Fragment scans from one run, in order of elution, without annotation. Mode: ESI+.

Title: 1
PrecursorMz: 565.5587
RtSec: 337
mz: [563.428, 565.565, 310.309, 327.340, 282.278, 339.250, 281.296, 283.184, 299.303, 340.246, 309.322, 300.307, 531.440, 563.367, 457.449, 525.363, 549.456, 283.281, 105.070, 286.134, 231.049, 371.305, 466.370, 311.304, 121.126, 282.753, 550.472, 167.069]
abundance: [100, 76, 48, 47, 41, 33, 27, 22, 21, 17, 16, 14, 14, 14, 11, 11, 10, 10, 10, 9, 9, 8, 8, 7, 7, 7, 7, 7]

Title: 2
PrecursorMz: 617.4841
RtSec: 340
mz: [615.461, 617.477, 477.993, 263.235, 299.256, 335.221, 540.008, 413.976, 337.235, 281.249, 268.985, 455.986, 220.068, 475.988, 300.262, 282.250, 268.928, 267.130, 195.093, 247.225, 274.926, 303.997, 301.184, 333.951, 186.165, 265.248, 289.936, 248.987]
abundance: [100, 50, 18, 11, 11, 9, 9, 9, 9, 8, 6, 6, 6, 6, 5, 5, 5, 5, 5, 5, 5, 5, 4, 4, 4, 4, 4, 4]

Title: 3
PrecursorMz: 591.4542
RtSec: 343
mz: [591.461, 575.464, 557.460, 589.438, 577.477, 588.544, 391.357, 279.229, 339.252, 589.549, 403.356, 311.219, 261.221, 463.338, 337.234, 193.157, 121.103, 587.539, 291.235, 559.466, 340.249, 187.156, 392.379, 541.466, 178.170, 405.364, 277.221, 578.476]
abundance: [100, 39, 33, 25, 24, 21, 21, 20, 20, 15, 13, 12, 11, 10, 9, 9, 9, 8, 8, 8, 8, 7, 7, 7, 7, 7, 7, 7]

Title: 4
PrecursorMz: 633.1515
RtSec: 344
mz: [633.150, 373.092, 372.098, 374.103, 631.455, 631.380, 371.101, 357.071, 207.031, 431.092, 429.079, 598.439, 591.411, 224.058, 374.740, 426.290, 167.105, 226.069, 283.124, 311.223, 447.124, 563.446, 402.171, 264.050, 309.199, 355.071, 371.067, 419.279]
abundance: [100, 15, 10, 7, 6, 6, 4, 4, 3, 3, 3, 3, 3, 2, 2, 2, 2, 2, 2, 2, 2, 2, 2, 2, 2, 2, 2, 2]

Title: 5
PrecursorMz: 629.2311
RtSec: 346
mz: [331.103, 343.105, 332.112, 371.100, 445.122, 297.097, 267.004, 301.119, 299.257, 355.068, 391.308, 309.131, 333.108, 344.105, 627.451, 167.057, 590.769, 223.065, 85.105, 374.341, 593.247, 263.178, 381.213, 429.098, 165.124, 339.164, 224.062, 286.811]
abundance: [100, 38, 20, 18, 8, 8, 7, 7, 7, 7, 6, 6, 6, 6, 6, 5, 5, 5, 5, 4, 4, 4, 4, 4, 4, 4, 4, 4]

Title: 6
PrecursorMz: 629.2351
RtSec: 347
mz: [331.103, 629.237, 332.106, 343.097, 344.102, 351.214, 355.066, 345.202, 627.229, 152.075, 102.863, 225.046, 343.021, 211.974, 323.149, 285.016, 347.228, 299.112, 357.061, 517.400, 626.424, 616.461, 268.977, 281.050, 418.159, 341.014, 361.222, 627.466]
abundance: [100, 45, 18, 17, 8, 8, 6, 5, 5, 4, 4, 4, 4, 3, 3, 3, 3, 3, 3, 3, 3, 3, 3, 3, 3, 3, 3, 3]

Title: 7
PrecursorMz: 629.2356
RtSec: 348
mz: [331.102, 629.234, 343.102, 332.106, 371.106, 356.064, 355.062, 344.109, 627.431, 618.485, 363.229, 590.379, 137.106, 152.078, 368.233, 357.059, 391.206, 408.245, 309.212, 337.131, 375.338, 273.094, 383.242, 491.282, 345.115, 591.276, 285.014, 343.057]
abundance: [100, 43, 38, 20, 5, 5, 5, 5, 4, 4, 4, 4, 3, 3, 3, 3, 3, 3, 3, 3, 3, 3, 3, 2, 2, 2, 2, 2]

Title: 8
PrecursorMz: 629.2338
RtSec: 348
mz: [331.103, 629.233, 343.108, 332.106, 371.099, 625.487, 393.195, 598.915, 170.995, 281.196, 309.128, 445.251, 585.217, 109.108, 344.114, 351.204, 595.572, 332.074, 333.127, 375.114, 216.059, 375.180, 353.242, 373.087, 625.347, 132.103, 194.995, 245.225]
abundance: [100, 90, 25, 14, 12, 8, 7, 7, 6, 6, 6, 6, 6, 5, 5, 5, 5, 5, 5, 5, 5, 5, 5, 5, 5, 4, 4, 4]

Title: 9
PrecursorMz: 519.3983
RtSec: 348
mz: [239.164, 519.403, 517.384, 147.121, 212.028, 462.443, 321.249, 252.241, 503.415, 219.842, 303.231, 211.023, 111.945, 469.416, 405.972, 407.164, 477.434, 353.308, 293.195, 240.165, 299.066, 235.043, 257.114, 311.286, 487.449, 377.273, 481.297, 517.457]
abundance: [100, 52, 28, 18, 14, 14, 12, 12, 12, 11, 11, 11, 10, 10, 10, 9, 9, 9, 9, 8, 8, 8, 8, 8, 8, 8, 8, 8]

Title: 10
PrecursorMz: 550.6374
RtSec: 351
mz: [550.631, 547.433, 238.137, 195.137, 187.140, 296.167, 273.181, 530.435, 183.062, 287.214, 263.280, 353.301, 549.113, 133.100, 415.361, 480.293, 547.047, 221.158, 235.171, 417.372, 449.264, 531.381, 374.363, 532.423, 196.869, 347.326, 422.368, 465.440]
abundance: [100, 10, 8, 8, 7, 7, 6, 6, 6, 5, 5, 5, 5, 5, 5, 5, 5, 5, 5, 5, 5, 5, 5, 5, 4, 4, 4, 4]

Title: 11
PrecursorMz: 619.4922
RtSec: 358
mz: [619.491, 617.473, 339.252, 540.003, 340.257, 337.233, 477.987, 558.014, 616.471, 393.963, 351.955, 269.938, 539.893, 237.150, 292.922, 227.922, 274.934, 475.993, 411.978, 610.492, 204.976, 212.916, 541.000, 455.987, 338.243, 286.969, 186.959, 205.923]
abundance: [100, 29, 17, 7, 7, 5, 5, 3, 3, 3, 2, 2, 2, 2, 2, 1, 1, 1, 1, 1, 1, 1, 1, 1, 1, 1, 1, 1]

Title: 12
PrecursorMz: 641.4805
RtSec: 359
mz: [641.487, 361.237, 362.231, 639.449, 306.140, 343.231, 189.003, 138.905, 190.904, 257.122, 308.823, 140.065, 250.175, 257.075, 368.254, 460.682, 328.151, 614.391, 282.996, 551.439, 311.282, 523.372, 283.258, 316.792, 582.670, 638.408, 407.292, 211.169]
abundance: [100, 54, 32, 17, 14, 13, 12, 12, 12, 11, 11, 10, 10, 10, 10, 10, 9, 9, 9, 9, 8, 8, 8, 8, 8, 8, 8, 8]

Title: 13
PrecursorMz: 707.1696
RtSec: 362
mz: [707.169, 648.577, 299.069, 357.041, 555.337, 101.069, 324.982, 80.948, 641.461, 654.685, 392.200, 429.008, 356.066, 257.956, 355.057, 374.106, 293.204, 395.108, 373.129, 536.437, 272.864, 373.077, 473.325, 485.713, 629.343, 703.517, 421.744, 675.420]
abundance: [100, 10, 8, 8, 7, 7, 6, 6, 6, 6, 5, 5, 5, 5, 5, 5, 5, 5, 5, 4, 4, 4, 4, 4, 4, 4, 4, 4]

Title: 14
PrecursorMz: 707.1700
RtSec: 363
mz: [707.169, 371.100, 447.119, 373.102, 355.062, 301.053, 372.107, 224.061, 149.047, 347.084, 692.637, 467.336, 643.960, 326.962, 504.948, 647.413, 647.555, 82.944, 286.029, 310.801, 357.069, 449.102, 705.476, 368.982, 373.191, 374.105, 394.946, 327.982]
abundance: [100, 4, 4, 3, 3, 3, 2, 2, 2, 2, 2, 2, 1, 1, 1, 1, 1, 1, 1, 1, 1, 1, 1, 1, 1, 1, 1, 1]

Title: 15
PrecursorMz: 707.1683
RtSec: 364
mz: [707.167, 357.070, 371.103, 299.062, 297.087, 356.071, 447.123, 373.091, 361.022, 355.067, 372.065, 430.090, 445.114, 299.091, 448.122, 649.431, 282.128, 341.022, 438.841, 268.901, 226.041, 571.923, 665.465, 703.442, 377.223, 326.976, 649.324, 316.226]
abundance: [100, 4, 3, 3, 2, 2, 2, 2, 2, 2, 2, 2, 2, 1, 1, 1, 1, 1, 1, 1, 1, 1, 1, 1, 1, 1, 1, 1]

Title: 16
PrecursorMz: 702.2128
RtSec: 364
mz: [371.100, 429.088, 355.069, 445.117, 223.066, 357.062, 281.053, 446.123, 373.100, 285.005, 299.062, 341.025, 356.067, 559.510, 301.061, 447.120, 267.008, 471.032, 359.029, 374.097, 147.064, 463.138, 477.371, 224.063, 297.087, 372.096, 149.055, 663.463]
abundance: [100, 88, 55, 42, 39, 39, 36, 36, 30, 27, 25, 24, 23, 20, 20, 19, 19, 19, 17, 17, 16, 16, 16, 16, 16, 16, 15, 15]

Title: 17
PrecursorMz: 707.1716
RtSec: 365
mz: [707.169, 80.948, 373.106, 357.076, 705.547, 446.139, 446.103, 216.931, 695.491, 238.077, 447.120, 198.104, 221.088, 285.010, 655.355, 191.902, 703.557, 107.965, 208.035, 285.819, 256.816, 574.735, 647.475, 647.770, 538.592, 281.051, 330.012, 372.056]
abundance: [100, 6, 6, 5, 5, 4, 3, 3, 3, 3, 3, 3, 3, 3, 3, 3, 3, 3, 3, 3, 2, 2, 2, 2, 2, 2, 2, 2]

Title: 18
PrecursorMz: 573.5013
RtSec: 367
mz: [559.472, 571.477, 358.894, 80.944, 571.414, 531.131, 227.882, 391.032, 448.975, 350.742, 248.099, 487.695, 546.312, 362.964, 460.316, 541.470, 570.559, 190.908, 252.872, 345.279, 357.287, 468.713, 289.240, 455.214, 531.400, 553.410, 273.183, 571.949]
abundance: [100, 70, 65, 53, 51, 42, 41, 41, 39, 38, 36, 36, 36, 34, 34, 34, 34, 32, 32, 32, 32, 32, 31, 31, 31, 31, 30, 30]

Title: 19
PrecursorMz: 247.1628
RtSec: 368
mz: [124.086, 247.166, 165.115, 125.092, 132.990, 148.086, 90.980, 207.142, 206.116, 206.141, 230.191, 124.063]
abundance: [100, 13, 11, 9, 6, 6, 5, 5, 5, 5, 4, 3]

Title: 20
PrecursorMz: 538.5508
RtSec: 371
mz: [282.280, 299.305, 281.297, 283.281, 300.309, 284.283, 282.215, 310.314]
abundance: [100, 51, 32, 20, 9, 3, 2, 2]

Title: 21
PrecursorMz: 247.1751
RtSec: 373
mz: [124.088, 148.088, 125.088, 80.949, 207.896, 90.979, 165.113, 185.890, 206.141]
abundance: [100, 10, 8, 5, 5, 5, 5, 5, 3]

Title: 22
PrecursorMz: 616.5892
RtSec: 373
mz: [616.587, 559.526, 558.004, 477.983, 555.928, 540.005, 442.966, 447.038, 255.008, 329.336, 370.220, 560.516, 252.917, 578.987, 244.926, 524.745, 614.040, 325.867, 604.426, 343.223, 196.865, 346.056, 283.846, 339.243, 541.518, 204.972, 248.913, 226.912]
abundance: [100, 91, 63, 55, 55, 51, 47, 45, 42, 42, 40, 39, 38, 38, 37, 37, 37, 36, 36, 34, 33, 33, 31, 31, 31, 30, 30, 29]

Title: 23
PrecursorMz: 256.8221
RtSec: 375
mz: [80.950, 90.977, 191.995, 233.901, 140.906, 82.946, 198.864, 138.904, 189.999, 200.863, 177.133, 193.161, 85.099, 125.135, 255.195, 119.962, 237.221, 239.226, 196.864, 255.122, 121.102, 186.160, 125.023, 251.917, 143.958, 200.168, 139.146, 176.990]
abundance: [100, 76, 43, 38, 36, 35, 35, 32, 28, 27, 22, 21, 20, 20, 18, 18, 18, 18, 16, 16, 16, 16, 15, 15, 14, 14, 13, 13]

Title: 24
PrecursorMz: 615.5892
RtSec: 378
mz: [615.584, 559.516, 560.531, 437.204, 242.844, 313.938, 531.366, 494.014, 496.160, 341.198, 99.085, 318.961, 612.929, 259.245, 269.104, 329.151, 376.185, 414.142, 188.906, 497.374, 486.837, 612.388, 256.818, 275.112, 331.132, 174.007, 254.819, 553.485]
abundance: [100, 26, 16, 14, 14, 13, 12, 12, 12, 11, 11, 11, 11, 11, 10, 10, 10, 10, 10, 10, 10, 10, 9, 9, 9, 9, 9, 8]

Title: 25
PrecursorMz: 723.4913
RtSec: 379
mz: [685.435, 686.441, 663.460, 687.439, 551.328, 664.460, 685.356, 242.850, 327.084, 607.407, 226.951, 208.215, 295.793, 554.400, 608.378, 495.266, 208.903, 638.358, 688.445, 707.449, 440.209, 496.263, 705.534, 364.965, 391.027, 198.862, 272.971, 353.880]
abundance: [100, 32, 13, 9, 7, 6, 5, 4, 4, 4, 3, 3, 3, 3, 3, 3, 3, 3, 3, 3, 3, 3, 3, 3, 2, 2, 2, 2]

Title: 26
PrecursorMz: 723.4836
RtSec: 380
mz: [685.433, 686.438, 663.454, 607.391, 664.456, 551.319, 687.429, 495.262, 666.488, 689.331, 665.465, 685.344, 184.889, 580.458, 669.581, 720.154, 80.950, 613.386, 689.470, 534.418, 608.389, 662.996, 721.601]
abundance: [100, 42, 17, 12, 11, 9, 7, 6, 3, 3, 3, 3, 3, 2, 2, 2, 2, 2, 2, 2, 2, 2, 2]

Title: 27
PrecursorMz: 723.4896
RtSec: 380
mz: [685.438, 686.444, 663.453, 664.453, 607.389, 551.329, 495.265, 496.274, 687.451, 552.333, 684.385]
abundance: [100, 25, 12, 9, 8, 7, 4, 3, 3, 3, 2]

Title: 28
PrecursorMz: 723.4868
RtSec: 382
mz: [685.437, 663.453, 686.440, 608.394, 607.392, 551.330, 664.454, 495.255, 665.460, 552.331, 496.263, 439.198, 687.433, 383.141]
abundance: [100, 25, 24, 7, 7, 6, 6, 5, 4, 3, 3, 3, 3, 2]

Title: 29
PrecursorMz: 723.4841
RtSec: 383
mz: [685.436, 686.439, 663.457, 664.459, 551.324, 552.332, 607.389, 665.455, 685.344, 687.460, 440.200, 495.255, 608.400]
abundance: [100, 33, 19, 11, 5, 4, 4, 4, 3, 3, 2, 2, 2]

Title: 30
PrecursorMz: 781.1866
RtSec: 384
mz: [781.186, 371.091, 429.059, 663.438, 429.090, 299.063, 779.217, 372.107, 292.191, 358.065, 361.229, 117.089, 124.088, 116.068, 196.869, 340.747, 223.071, 375.077, 713.457, 373.078, 445.207, 495.235, 556.983, 577.680, 162.047, 384.759, 399.225, 433.056]
abundance: [100, 14, 9, 8, 8, 7, 7, 6, 5, 5, 5, 5, 5, 5, 5, 5, 5, 5, 5, 4, 4, 4, 4, 4, 4, 4, 4, 4]

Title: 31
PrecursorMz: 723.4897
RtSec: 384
mz: [685.437, 686.440, 663.454, 607.394, 551.327, 664.462, 495.267, 552.326, 608.387, 687.441, 665.490]
abundance: [100, 24, 21, 9, 8, 7, 7, 6, 5, 4, 4]

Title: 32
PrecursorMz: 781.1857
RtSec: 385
mz: [781.189, 371.099, 223.062, 124.088, 372.098, 373.103, 343.015, 446.129, 447.114, 355.066, 356.065, 216.929, 225.039, 209.007, 116.090, 195.106, 298.085, 138.910, 558.882, 371.711, 213.987, 357.069, 432.729, 218.922, 327.778, 416.860, 505.050, 524.148]
abundance: [100, 8, 7, 6, 6, 6, 5, 5, 4, 4, 4, 3, 3, 3, 3, 3, 3, 3, 3, 3, 3, 3, 3, 3, 3, 3, 3, 3]

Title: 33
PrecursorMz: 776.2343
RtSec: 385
mz: [355.069, 299.060, 371.099, 223.064, 356.068, 429.087, 266.997, 372.094, 357.074, 359.022, 446.118, 445.116, 447.120, 430.087, 503.115, 341.020, 504.106, 278.805, 281.054, 373.110, 416.029, 262.160, 225.045, 741.191, 239.033, 297.080, 300.064, 445.044]
abundance: [100, 56, 55, 40, 38, 35, 30, 30, 26, 24, 22, 21, 20, 19, 17, 17, 17, 16, 15, 14, 14, 12, 12, 11, 11, 11, 11, 11]

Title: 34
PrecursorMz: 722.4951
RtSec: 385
mz: [685.434, 663.455, 686.438, 495.269, 551.326, 664.448, 607.398, 439.202, 608.381, 687.452, 314.999, 496.277, 720.101, 383.164, 553.334, 609.477, 551.665, 704.447, 495.315, 686.804]
abundance: [100, 30, 19, 15, 13, 13, 11, 4, 3, 3, 3, 3, 3, 2, 2, 2, 2, 2, 2, 2]

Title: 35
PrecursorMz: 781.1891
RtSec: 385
mz: [781.186, 373.101, 371.101, 372.097, 447.124, 299.063, 446.117, 374.096, 357.064, 431.087, 341.019, 375.092, 505.115, 611.196, 223.061, 400.995, 435.840, 603.447, 546.837, 605.608, 124.086, 198.865, 254.876, 356.080, 123.098, 579.233, 445.128, 283.051]
abundance: [100, 12, 9, 5, 4, 4, 4, 4, 4, 3, 3, 3, 3, 3, 2, 2, 2, 2, 2, 2, 2, 2, 2, 2, 2, 2, 2, 2]

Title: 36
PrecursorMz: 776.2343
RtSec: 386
mz: [371.101, 372.109, 223.061, 445.125, 355.067, 225.053, 359.030, 299.067, 297.080, 503.104, 431.082, 429.076, 519.157, 301.062, 281.053, 741.208, 341.016, 446.126, 375.082, 229.034, 356.074, 463.020, 728.184, 285.002, 474.206, 373.076, 399.733, 495.418]
abundance: [100, 68, 55, 50, 40, 30, 29, 29, 27, 26, 25, 19, 19, 18, 17, 17, 16, 15, 14, 12, 11, 11, 11, 11, 11, 11, 11, 10]

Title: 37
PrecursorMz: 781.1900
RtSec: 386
mz: [781.186, 355.076, 356.070, 301.063, 371.070, 519.263, 372.096, 300.067, 431.088, 293.841, 447.116, 245.113, 637.667, 357.074, 663.456, 233.117, 124.084, 344.779, 372.752, 445.312, 614.240, 738.935, 300.809, 118.119, 329.976, 752.616, 297.083, 601.958]
abundance: [100, 12, 7, 7, 6, 6, 6, 5, 5, 5, 5, 5, 5, 5, 4, 4, 4, 4, 4, 4, 4, 4, 4, 4, 4, 4, 4, 4]

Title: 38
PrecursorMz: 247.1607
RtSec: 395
mz: [124.087, 80.948, 211.187, 190.048]
abundance: [100, 9, 7, 5]

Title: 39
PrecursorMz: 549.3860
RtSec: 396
mz: [547.478, 549.384, 184.888, 264.863, 458.149, 206.902, 309.340, 357.147, 395.959, 330.021, 107.969, 374.120, 208.891, 528.435, 314.776, 415.971, 506.105, 82.945, 266.780, 325.237, 122.939, 321.236, 426.939, 452.946, 216.913, 288.298, 421.043, 80.953]
abundance: [100, 86, 72, 67, 63, 60, 54, 53, 48, 47, 44, 43, 42, 42, 41, 40, 38, 37, 37, 37, 36, 36, 36, 35, 33, 33, 33, 32]

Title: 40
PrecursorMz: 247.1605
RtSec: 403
mz: [124.087, 80.948, 125.094, 163.982, 129.938, 81.979, 189.110, 148.084, 131.935]
abundance: [100, 17, 12, 4, 4, 3, 3, 3, 2]

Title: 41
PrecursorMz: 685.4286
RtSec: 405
mz: [685.436, 683.464, 683.226, 468.990, 244.845, 485.038, 503.656, 631.239, 681.647, 358.788, 646.424, 379.911, 206.894, 225.938, 246.019, 219.209, 248.812, 533.363, 330.844, 536.096, 297.131, 311.301, 378.720, 470.720, 516.863, 369.874, 422.455, 254.090]
abundance: [100, 12, 10, 6, 6, 6, 5, 5, 5, 5, 5, 5, 4, 4, 4, 4, 4, 4, 4, 4, 4, 4, 4, 4, 4, 3, 3, 3]

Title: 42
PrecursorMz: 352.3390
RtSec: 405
mz: [329.320, 352.339, 330.326, 312.315, 216.922, 347.328, 316.092, 84.089, 99.062, 161.142, 204.185, 293.206, 91.057, 109.097, 184.989, 350.172, 350.271, 181.190, 211.182, 218.203, 125.135, 295.159, 127.088, 158.962, 237.146, 350.337, 133.104, 189.159]
abundance: [100, 38, 31, 16, 13, 12, 12, 11, 11, 11, 11, 10, 9, 9, 9, 9, 9, 9, 9, 9, 8, 8, 8, 8, 8, 8, 7, 6]

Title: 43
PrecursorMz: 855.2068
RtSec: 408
mz: [855.212, 357.069, 372.091, 301.056, 373.098, 153.027, 387.460, 281.053, 400.730, 373.119, 302.061, 424.141, 133.013, 297.079, 429.095, 430.086, 431.104, 223.092, 439.851, 140.998, 453.894, 654.506, 687.015, 299.071, 447.123, 529.027, 689.564, 281.102]
abundance: [100, 13, 11, 10, 9, 9, 8, 8, 8, 8, 7, 7, 7, 7, 7, 7, 7, 7, 7, 6, 6, 6, 6, 6, 6, 6, 6, 5]

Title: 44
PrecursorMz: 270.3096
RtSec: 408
mz: [270.312, 186.219, 135.003, 179.019, 80.949, 124.048, 233.078, 265.974, 148.984, 234.043]
abundance: [100, 12, 10, 7, 7, 7, 6, 6, 5, 4]

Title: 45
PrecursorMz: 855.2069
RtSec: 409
mz: [855.206, 355.067, 357.065, 372.099, 373.099, 356.066, 371.099, 359.033, 417.026, 445.127, 358.068, 301.052, 239.122, 701.162, 146.913, 233.871, 275.092, 358.730, 401.810, 505.120, 225.064, 286.009, 685.440, 224.070, 298.076, 345.969, 431.071, 573.528]
abundance: [100, 20, 16, 14, 12, 12, 11, 10, 8, 7, 6, 6, 5, 5, 5, 5, 5, 5, 5, 5, 4, 4, 4, 4, 4, 4, 4, 4]

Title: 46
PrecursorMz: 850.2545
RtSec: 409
mz: [355.069, 371.101, 372.100, 356.066, 223.065, 446.118, 429.090, 297.074, 445.118, 430.085, 220.059, 401.799, 336.847, 376.071, 416.044, 185.201, 224.065, 359.032, 568.795, 298.086, 342.776, 520.138, 240.854, 208.034, 216.168, 281.052, 847.943, 393.801]
abundance: [100, 69, 51, 45, 41, 30, 29, 27, 23, 23, 19, 19, 18, 17, 17, 16, 16, 15, 15, 14, 14, 14, 13, 13, 13, 13, 13, 12]

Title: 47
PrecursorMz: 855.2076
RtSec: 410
mz: [855.212, 371.097, 357.070, 356.071, 373.092, 446.116, 448.143, 431.084, 375.075, 697.299, 266.997, 447.121, 285.009, 429.078, 297.075, 299.101, 301.054, 223.056, 549.683, 362.018, 454.189, 184.885, 198.860, 284.043, 223.010, 319.224, 520.132, 690.532]
abundance: [100, 14, 13, 12, 12, 10, 9, 9, 8, 8, 8, 8, 7, 7, 7, 6, 6, 6, 6, 6, 6, 5, 5, 5, 5, 5, 5, 5]

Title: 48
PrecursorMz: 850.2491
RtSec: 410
mz: [355.067, 371.099, 372.101, 429.091, 446.119, 300.063, 359.024, 299.057, 373.078, 623.378, 281.048, 357.065, 431.096, 221.083, 284.999, 472.707, 266.993, 372.054, 447.046, 496.755, 367.033, 506.078, 577.114, 846.594, 301.098, 518.740, 683.647, 225.056]
abundance: [100, 55, 54, 50, 47, 39, 38, 35, 35, 35, 33, 33, 29, 28, 25, 23, 20, 20, 20, 20, 19, 18, 17, 17, 17, 17, 17, 16]

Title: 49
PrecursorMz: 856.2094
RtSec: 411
mz: [856.207, 357.066, 371.097, 355.059, 356.071, 250.182, 400.950, 813.085, 297.124, 301.073, 587.546, 626.957, 519.702, 82.945, 185.108, 404.855, 478.770, 622.359, 755.723, 296.862, 372.828, 360.861, 447.118, 673.115, 80.949, 321.235, 375.818, 722.650]
abundance: [100, 15, 15, 14, 14, 10, 10, 9, 8, 7, 7, 7, 7, 7, 7, 7, 7, 7, 7, 6, 6, 6, 6, 6, 6, 6, 6, 6]

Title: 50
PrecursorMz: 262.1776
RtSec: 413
mz: [206.902, 80.950, 224.028, 215.880, 245.152, 133.983, 147.081, 189.067]
abundance: [100, 95, 86, 79, 71, 69, 67, 67]

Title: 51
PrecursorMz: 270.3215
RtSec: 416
mz: [109.105, 226.253, 96.923, 148.086, 82.943, 215.111, 263.234, 158.186, 230.141, 203.027, 251.789, 254.254, 189.112]
abundance: [100, 78, 74, 74, 70, 67, 65, 61, 59, 57, 52, 48, 46]

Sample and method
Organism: Homo sapiens
Acquired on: maXis
Preparation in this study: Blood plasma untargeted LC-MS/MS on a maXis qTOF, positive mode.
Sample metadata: time: 000 min after dosing; treatment: probe drugs (omeprazole, dextromethorphan, caffeine, midazolam); material: blood plasma; clinical group: before antibiotics; method: LC-MS/MS positive mode maXis
Data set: INN - Drug Metabolism Blood
Tags: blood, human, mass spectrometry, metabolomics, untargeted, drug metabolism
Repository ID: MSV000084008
